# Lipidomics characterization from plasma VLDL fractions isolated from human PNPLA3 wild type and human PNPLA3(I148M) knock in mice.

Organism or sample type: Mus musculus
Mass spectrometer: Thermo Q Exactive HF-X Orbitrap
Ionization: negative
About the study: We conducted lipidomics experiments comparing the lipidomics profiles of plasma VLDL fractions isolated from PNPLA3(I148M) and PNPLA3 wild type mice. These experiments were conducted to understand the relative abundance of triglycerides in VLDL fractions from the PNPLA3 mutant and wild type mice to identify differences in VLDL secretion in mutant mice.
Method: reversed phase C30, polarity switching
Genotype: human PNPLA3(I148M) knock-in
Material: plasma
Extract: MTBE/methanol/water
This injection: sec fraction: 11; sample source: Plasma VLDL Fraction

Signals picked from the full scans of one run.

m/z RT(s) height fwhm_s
249.0494 1063 6.0e5 12
248.9616 1064 3.3e6 11
378.9188 1065 2.1e5 161
248.9616 1074 3.5e6 7
1011.8731 1075 4.8e5 6
249.0453 1077 7.9e5 42
481.4635 1085 2.5e5 116
226.9657 1086 3.0e5 240
248.9616 1087 3.6e6 13
248.9616 1093 3.7e6 10
249.0488 1096 6.6e5 34
248.9495 1097 2.4e5 67
248.9006 1102 7.9e5 43
495.4791 1102 2.5e5 99
248.9616 1106 4.2e6 9
1011.8732 1107 8.2e5 8
346.8724 1108 2.9e5 6
249.0422 1109 6.2e5 6
248.9616 1110 3.7e6 21
248.9045 1120 6.9e5 20
248.9450 1127 2.5e5 16
248.9972 1129 3.4e5 54
248.9408 1129 3.1e5 19
249.0508 1132 3.2e5 18
509.4945 1138 2.5e5 78
523.5102 1148 2.6e5 94
249.0059 1151 2.8e5 7
212.9106 1152 2.8e5 5
248.9403 1153 3.1e5 27
249.0019 1154 2.1e5 9
249.0495 1155 5.5e5 18
248.9011 1159 7.4e5 22
212.9107 1165 5.7e5 4
248.8974 1167 5.6e5 17
212.9106 1172 3.6e5 4
248.9495 1172 2.3e5 27
249.0446 1183 7.5e5 18
248.8998 1184 7.7e5 19
557.8343 1185 8.1e5 5
500.7853 1185 7.9e5 4
539.7881 1185 6.9e5 3
212.9108 1185 3.7e5 4
553.8402 1185 3.5e5 4
348.8598 1185 2.1e5 4
249.0417 1192 5.1e5 10
537.5262 1196 2.4e5 77
249.0486 1203 6.4e5 13
249.0021 1205 2.6e5 23
248.9022 1206 7.4e5 12
212.9108 1217 1.3e6 6
248.9404 1218 2.7e5 10
249.0412 1226 3.9e5 5
249.0416 1234 5.8e5 9
248.9444 1234 2.8e5 18
500.7850 1240 4.2e5 4
557.8347 1240 3.7e5 4
539.7881 1240 3.6e5 6
352.8542 1240 2.3e5 6
249.0017 1241 2.9e5 7
344.9795 1244 8.8e5 307
257.9396 1244 5.1e5 3
249.0061 1244 3.7e5 8
565.5572 1244 2.4e5 37
248.9383 1244 2.1e5 3
248.9496 1245 2.6e5 3
249.0466 1250 8.6e5 27
248.9050 1251 6.0e5 8
248.9406 1252 3.0e5 5
249.0017 1253 2.7e5 8
248.8952 1257 2.2e5 4
249.0046 1266 3.0e5 13
248.9450 1267 2.4e5 9
249.0488 1268 6.6e5 18
772.9585 1268 2.2e5 14
280.9399 1269 2.1e6 12
520.9110 1269 1.6e6 12
518.9163 1269 3.2e5 23
230.9863 1273 3.7e5 293
249.0423 1274 7.2e5 8
248.9052 1275 5.3e5 6
248.9416 1275 3.6e5 16
557.8342 1275 2.8e5 11
248.9018 1276 8.6e5 32
248.8974 1279 5.8e5 7
249.0080 1279 2.6e5 10
249.0020 1283 2.6e5 5
249.0062 1287 2.3e5 4
248.8973 1288 5.4e5 5
248.9041 1290 6.8e5 4
248.9445 1295 2.4e5 12
249.0446 1298 7.9e5 6
248.8974 1298 6.0e5 10
248.9383 1299 2.4e5 11
248.9017 1303 7.8e5 14
249.0408 1303 3.9e5 16
249.0064 1304 3.3e5 7
249.0471 1307 7.9e5 38
248.8979 1311 7.7e5 6
248.9052 1312 5.9e5 8
607.6046 1314 2.1e5 60
557.8342 1318 4.6e5 4
248.9428 1318 3.2e5 23
352.8541 1318 2.2e5 11
249.0488 1319 6.9e5 8
248.9494 1326 2.2e5 17
611.5617 1329 7.6e5 255
249.0491 1330 6.7e5 4
249.0062 1330 3.1e5 8
468.9422 1331 2.2e5 43
248.8976 1333 7.4e5 10
248.9427 1335 3.2e5 18
543.0274 1336 3.2e5 38
248.9043 1337 6.8e5 4
667.6247 1337 5.2e5 86
539.7880 1337 2.6e5 18
249.0021 1339 3.1e5 8
249.0490 1341 7.0e5 6
248.9495 1343 2.5e5 6
226.9785 1344 8.9e5 546
249.0063 1344 3.5e5 6
668.6276 1344 2.8e5 78
428.9640 1346 2.2e5 34
557.8342 1351 3.1e5 4
516.9190 1352 2.9e5 81
726.6460 1352 2.8e5 189
723.6879 1353 4.4e5 59
248.9018 1354 8.1e5 10
248.9421 1354 3.0e5 17
426.9683 1355 4.4e6 99
583.5303 1355 9.8e5 236
639.5933 1355 6.5e5 83
751.7185 1355 4.2e5 46
550.8802 1356 2.2e5 102
253.1447 1358 3.0e5 224
427.9717 1358 4.3e5 82
249.0022 1358 2.7e5 16
470.9393 1359 2.2e5 50
248.8997 1360 8.7e5 10
500.7855 1360 2.8e5 9
770.9617 1361 3.2e5 93
249.0404 1362 3.8e5 5
224.9774 1362 2.1e5 31
745.6121 1363 2.2e6 188
280.9399 1363 2.1e6 13
289.1157 1363 1.8e6 213
248.8968 1363 6.7e5 3
439.4161 1363 4.4e5 11
481.4634 1363 3.8e5 14
244.1136 1363 3.8e5 32
701.5852 1363 3.1e5 16
385.9393 1363 3.0e5 8
539.7879 1363 2.4e5 6
483.4428 1363 2.3e5 14
743.5961 1363 2.1e5 11
279.0869 1364 2.8e6 10
312.0430 1364 2.1e6 94
229.0942 1364 1.7e6 226
729.6171 1364 1.7e6 174
383.0802 1364 1.3e6 27
725.6431 1364 5.3e5 205
306.9195 1364 4.8e5 7
343.1240 1364 4.0e5 10
374.9071 1364 3.5e5 7
397.3690 1364 2.8e5 13
677.6826 1364 2.7e5 8
649.6512 1364 2.6e5 9
537.5262 1364 2.6e5 11
635.6359 1364 2.6e5 10
511.4743 1364 2.4e5 10
551.5420 1364 2.3e5 11
623.5996 1364 2.2e5 13
317.0823 1364 2.1e5 20
357.1035 1365 2.4e7 10
248.9621 1365 1.9e7 9
315.0927 1365 5.4e6 14
286.0661 1365 2.7e6 9
343.0875 1365 1.8e6 8
263.9854 1365 6.2e5 7
331.9729 1365 5.3e5 7
372.1137 1365 3.6e5 11
1027.8670 1365 3.0e5 10
244.0554 1365 3.0e5 11
663.6676 1365 2.9e5 8
238.9318 1365 2.7e5 7
237.0759 1365 2.7e5 9
212.9876 1365 2.5e5 8
396.8915 1365 2.2e5 4
242.1764 1365 2.2e5 128
707.6935 1365 2.1e5 17
595.5686 1365 2.1e5 16
346.9975 1365 2.1e5 11
243.1101 1365 4.0e6 195
384.9359 1365 2.9e6 12
316.9482 1365 1.6e6 7
265.0714 1365 1.4e6 10
275.1001 1365 1.0e6 181
452.9235 1365 8.9e5 7
371.1190 1365 6.8e5 18
467.4477 1365 4.3e5 23
330.1123 1365 4.2e5 7
